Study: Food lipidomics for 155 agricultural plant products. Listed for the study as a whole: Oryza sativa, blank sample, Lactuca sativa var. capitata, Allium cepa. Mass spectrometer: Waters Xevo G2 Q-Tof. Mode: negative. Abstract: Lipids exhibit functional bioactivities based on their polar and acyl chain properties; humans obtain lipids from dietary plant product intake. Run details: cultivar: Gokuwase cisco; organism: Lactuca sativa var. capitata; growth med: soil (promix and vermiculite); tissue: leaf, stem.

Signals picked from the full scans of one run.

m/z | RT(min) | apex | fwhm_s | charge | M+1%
670.4410 | 6.86 | 2.2e2 | 2 | - | -
1062.7826 | 6.86 | 3.8e2 | 1 | - | -
1051.7635 | 6.86 | 2.0e2 | 2 | - | -
810.6163 | 6.86 | 1.5e2 | 2 | - | -
1059.8062 | 6.87 | 3.5e2 | 2 | - | -
1061.7995 | 6.87 | 5.5e2 | 2 | - | -
144.8822 | 6.87 | 4.5e2 | 2 | - | -
142.8833 | 6.87 | 2.2e2 | 4 | - | -
121.0311 | 6.87 | 1.7e2 | 2 | - | -
784.6972 | 6.88 | 2.2e2 | 2 | - | -
672.4599 | 6.88 | 2.7e2 | 2 | - | -
908.6805 | 6.88 | 2.3e2 | 2 | - | -
322.7101 | 6.88 | 1.8e2 | 1 | - | -
605.5912 | 6.89 | 2.3e2 | 3 | - | -
1444.9302 | 6.89 | 5.4e2 | 5 | - | -
846.7070 | 6.89 | 4.3e2 | 1 | - | -
938.5457 | 6.89 | 4.2e2 | 3 | - | -
802.5571 | 6.89 | 2.3e2 | 4 | - | -
1419.9266 | 6.89 | 1.7e2 | 2 | 1 | 120
937.5292 | 6.90 | 5.2e2 | 4 | - | -
766.6958 | 6.90 | 3.6e2 | 4 | - | -
691.4328 | 6.90 | 2.7e2 | 2 | - | -
467.4128 | 6.90 | 1.7e2 | 2 | - | -
693.4452 | 6.91 | 5.4e2 | 2 | - | -
845.6948 | 6.91 | 4.8e2 | 4 | - | -
199.8051 | 6.91 | 4.0e2 | 5 | - | -
672.4647 | 6.91 | 3.7e2 | 2 | - | -
871.6262 | 6.91 | 3.2e2 | 5 | - | -
1059.7891 | 6.91 | 2.9e2 | 2 | - | -
793.4181 | 6.91 | 2.4e2 | 2 | - | -
697.4769 | 6.92 | 4.1e2 | 3 | - | -
842.5831 | 6.92 | 2.5e2 | 2 | - | -
146.8784 | 6.93 | 1.6e2 | 2 | - | -
195.8138 | 6.93 | 5.3e2 | 3 | - | -
142.8795 | 6.93 | 2.2e2 | 2 | - | -
1447.9337 | 6.94 | 4.9e2 | 6 | - | -
320.7138 | 6.94 | 2.6e2 | 2 | - | -
106.0396 | 6.94 | 2.5e2 | 3 | - | -
946.5438 | 6.94 | 3.3e2 | 2 | - | -
870.6242 | 6.94 | 2.8e2 | 3 | - | -
123.0563 | 6.95 | 3.1e2 | 1 | - | -
1467.9226 | 6.95 | 3.1e2 | 2 | - | -
696.4670 | 6.96 | 2.8e2 | 3 | - | -
148.0541 | 6.96 | 2.4e2 | 2 | - | -
1420.9262 | 6.96 | 3.0e2 | 2 | - | -
1448.9495 | 6.96 | 2.9e2 | 3 | - | -
1037.8329 | 6.96 | 1.7e2 | 3 | - | -
130.0413 | 6.96 | 1.6e2 | 1 | - | -
136.0512 | 6.96 | 2.5e2 | 2 | - | -
219.8485 | 6.96 | 1.9e2 | 1 | - | -
756.4557 | 6.96 | 1.5e2 | 4 | - | -
914.6941 | 6.97 | 3.4e2 | 2 | - | -
1468.9154 | 6.97 | 1.5e2 | 2 | - | -
691.4332 | 6.98 | 4.1e2 | 2 | - | -
870.6237 | 6.98 | 3.2e2 | 3 | - | -
485.2886 | 6.98 | 2.2e2 | 3 | - | -
1444.9577 | 6.98 | 3.6e2 | 3 | - | -
150.0675 | 6.99 | 2.2e2 | 2 | - | -
694.4537 | 7.00 | 4.2e2 | 1 | - | -
669.4557 | 7.00 | 3.8e2 | 6 | - | -
937.5357 | 7.00 | 4.4e2 | 2 | - | -
696.4791 | 7.00 | 2.3e2 | 2 | - | -
951.5212 | 7.00 | 2.3e2 | 2 | - | -
144.8827 | 7.01 | 3.3e2 | 2 | - | -
199.8012 | 7.01 | 2.7e2 | 1 | - | -
942.6977 | 7.01 | 2.4e2 | 3 | - | -
826.5508 | 7.01 | 1.9e2 | 3 | - | -
137.0117 | 7.01 | 1.6e2 | 3 | - | -
1421.9271 | 7.01 | 2.1e2 | 2 | - | -
142.8804 | 7.01 | 2.0e2 | 3 | - | -
671.5813 | 7.01 | 4.6e2 | 2 | - | -
670.4483 | 7.01 | 4.5e2 | 2 | - | -
672.4740 | 7.01 | 3.5e2 | 4 | 1 | 54
669.4495 | 7.01 | 2.9e2 | 4 | - | -
842.5801 | 7.01 | 1.7e2 | 4 | - | -
320.7173 | 7.01 | 1.6e2 | 4 | - | -
793.6222 | 7.02 | 4.1e2 | 4 | - | -
691.4396 | 7.02 | 2.6e2 | 4 | - | -
1444.9287 | 7.02 | 3.0e2 | 3 | - | -
681.6069 | 7.03 | 5.8e2 | 8 | - | -
914.6770 | 7.03 | 2.2e2 | 1 | - | -
197.8066 | 7.03 | 5.4e2 | 2 | - | -
1446.9280 | 7.03 | 5.0e2 | 2 | - | -
1543.9054 | 7.03 | 1.9e2 | 2 | - | -
1443.9090 | 7.03 | 4.4e2 | 3 | - | -
791.4215 | 7.03 | 3.0e2 | 4 | - | -
106.0411 | 7.03 | 2.8e2 | 4 | - | -
915.7207 | 7.03 | 2.6e2 | 2 | - | -
1448.9447 | 7.04 | 3.9e2 | 2 | - | -
1421.9117 | 7.04 | 2.6e2 | 2 | - | -
533.5041 | 7.04 | 1.6e2 | 2 | - | -
123.0549 | 7.05 | 4.5e2 | 1 | - | -
1035.8097 | 7.05 | 2.3e2 | 1 | - | -
669.4440 | 7.05 | 5.3e2 | 2 | - | -
322.7150 | 7.05 | 2.6e2 | 3 | - | -
219.8511 | 7.05 | 2.1e2 | 3 | - | -
1419.9270 | 7.05 | 1.9e2 | 2 | - | -
574.5335 | 7.06 | 4.2e2 | 3 | - | -
870.6136 | 7.06 | 3.9e2 | 4 | - | -
137.0082 | 7.06 | 2.0e2 | 2 | - | -
803.5627 | 7.06 | 1.7e2 | 2 | - | -
1421.9414 | 7.06 | 3.3e2 | 2 | - | -
1446.9513 | 7.07 | 6.4e2 | 2 | - | -
795.6336 | 7.07 | 4.2e2 | 2 | - | -
106.0444 | 7.07 | 2.3e2 | 4 | - | -
1469.9250 | 7.07 | 1.5e2 | 2 | - | -
915.7232 | 7.08 | 4.8e2 | 3 | - | -
795.6181 | 7.08 | 3.7e2 | 2 | - | -
842.5891 | 7.08 | 2.7e2 | 3 | - | -
137.0398 | 7.08 | 1.7e2 | 1 | - | -
916.7274 | 7.08 | 5.5e2 | 1 | 1 | 32
915.7343 | 7.08 | 5.0e2 | 2 | - | -
142.8813 | 7.08 | 3.2e2 | 3 | - | -
645.5545 | 7.09 | 4.6e2 | 2 | - | -
696.4643 | 7.09 | 4.0e2 | 2 | - | -
829.6450 | 7.09 | 2.3e2 | 5 | - | -
1445.9459 | 7.09 | 6.9e2 | 2 | - | -
144.8777 | 7.09 | 1.6e2 | 3 | - | -
842.5692 | 7.10 | 1.6e2 | 2 | - | -
1423.9584 | 7.10 | 1.6e2 | 2 | - | -
1444.9273 | 7.11 | 3.5e2 | 2 | - | -
672.4781 | 7.11 | 2.7e2 | 2 | - | -
123.0572 | 7.11 | 1.9e2 | 4 | - | -
940.5395 | 7.11 | 1.8e2 | 2 | - | -
195.8141 | 7.11 | 6.0e2 | 3 | - | -
951.5174 | 7.11 | 3.1e2 | 3 | 1 | 61
694.4644 | 7.12 | 4.1e2 | 1 | - | -
680.5543 | 7.12 | 3.5e2 | 3 | - | -
681.5678 | 7.12 | 2.4e2 | 3 | - | -
769.4436 | 7.12 | 4.2e2 | 2 | - | -
691.4386 | 7.12 | 2.7e2 | 3 | - | -
1449.9789 | 7.12 | 2.4e2 | 3 | - | -
1037.7831 | 7.12 | 1.8e2 | 2 | - | -
199.8069 | 7.13 | 4.7e2 | 2 | - | -
1443.9268 | 7.13 | 3.6e2 | 6 | - | -
324.7188 | 7.13 | 2.9e2 | 1 | - | -
939.5557 | 7.13 | 2.2e2 | 2 | - | -
142.8834 | 7.14 | 5.4e2 | 2 | - | -
938.5252 | 7.14 | 2.3e2 | 2 | - | -
672.4668 | 7.14 | 3.6e2 | 2 | - | -
791.4074 | 7.14 | 1.7e2 | 1 | - | -
318.7222 | 7.14 | 1.6e2 | 4 | - | -
1444.9458 | 7.15 | 2.4e2 | 3 | - | -
127.0513 | 7.15 | 1.9e2 | 3 | - | -
937.5317 | 7.15 | 5.4e2 | 3 | - | -
182.8391 | 7.15 | 1.5e2 | 4 | - | -
870.6159 | 7.16 | 2.3e2 | 3 | - | -
563.5454 | 7.16 | 2.2e2 | 2 | - | -
785.5957 | 7.16 | 3.0e2 | 2 | - | -
946.5315 | 7.16 | 2.5e2 | 1 | - | -
122.0338 | 7.16 | 1.7e2 | 2 | - | -
1446.9453 | 7.17 | 4.4e2 | 2 | - | -
938.5497 | 7.17 | 3.5e2 | 6 | - | -
694.4653 | 7.17 | 2.5e2 | 2 | - | -
1447.9573 | 7.18 | 6.8e2 | 11 | - | -
195.8113 | 7.18 | 4.8e2 | 3 | - | -
1449.9686 | 7.18 | 3.3e2 | 2 | - | -
870.6313 | 7.18 | 2.8e2 | 2 | - | -
819.5891 | 7.18 | 2.4e2 | 1 | - | -
485.2803 | 7.18 | 2.1e2 | 4 | - | -
818.5974 | 7.18 | 3.7e2 | 4 | - | -
197.8073 | 7.19 | 5.5e2 | 1 | - | -
691.4488 | 7.19 | 2.3e2 | 2 | - | -
842.5909 | 7.19 | 3.1e2 | 1 | - | -
563.5357 | 7.19 | 2.5e2 | 2 | - | -
139.0088 | 7.19 | 1.9e2 | 5 | - | -
669.4504 | 7.19 | 5.8e2 | 4 | - | -
952.5013 | 7.19 | 2.5e2 | 1 | - | -
694.4501 | 7.20 | 4.4e2 | 3 | - | -
142.8823 | 7.20 | 2.0e2 | 1 | - | -
946.0290 | 7.20 | 1.9e2 | 2 | - | -
672.4715 | 7.20 | 3.9e2 | 1 | - | -
946.5424 | 7.20 | 2.8e2 | 3 | - | -
199.8064 | 7.21 | 2.9e2 | 1 | - | -
144.8840 | 7.21 | 4.2e2 | 4 | - | -
1445.9457 | 7.21 | 5.4e2 | 3 | - | -
1422.9471 | 7.21 | 4.0e2 | 3 | - | -
121.0334 | 7.22 | 3.1e2 | 2 | - | -
485.2978 | 7.22 | 1.9e2 | 2 | - | -
142.8898 | 7.22 | 1.7e2 | 2 | - | -
674.6233 | 7.22 | 1.5e2 | 4 | - | -
124.0530 | 7.23 | 1.7e2 | 2 | - | -
221.8435 | 7.23 | 1.6e2 | 4 | - | -
1448.9485 | 7.23 | 4.1e2 | 4 | - | -
691.4337 | 7.24 | 4.3e2 | 2 | - | -
673.4898 | 7.24 | 1.8e2 | 3 | - | -
818.5861 | 7.24 | 1.5e2 | 2 | - | -
322.7174 | 7.25 | 5.1e2 | 1 | - | -
942.7575 | 7.25 | 3.0e2 | 2 | - | -
231.9308 | 7.25 | 1.6e2 | 2 | - | -
1449.9560 | 7.25 | 3.2e2 | 2 | - | -
694.4681 | 7.25 | 3.2e2 | 3 | - | -
1422.9489 | 7.26 | 2.9e2 | 2 | 1 | 71
106.0406 | 7.26 | 2.8e2 | 5 | - | -
226.8992 | 7.26 | 2.0e2 | 2 | - | -
562.5338 | 7.26 | 6.0e2 | 5 | - | -
1447.9517 | 7.26 | 4.4e2 | 4 | - | -
320.7130 | 7.26 | 2.9e2 | 3 | - | -
199.8049 | 7.26 | 2.1e2 | 1 | - | -
162.8417 | 7.26 | 1.7e2 | 5 | - | -
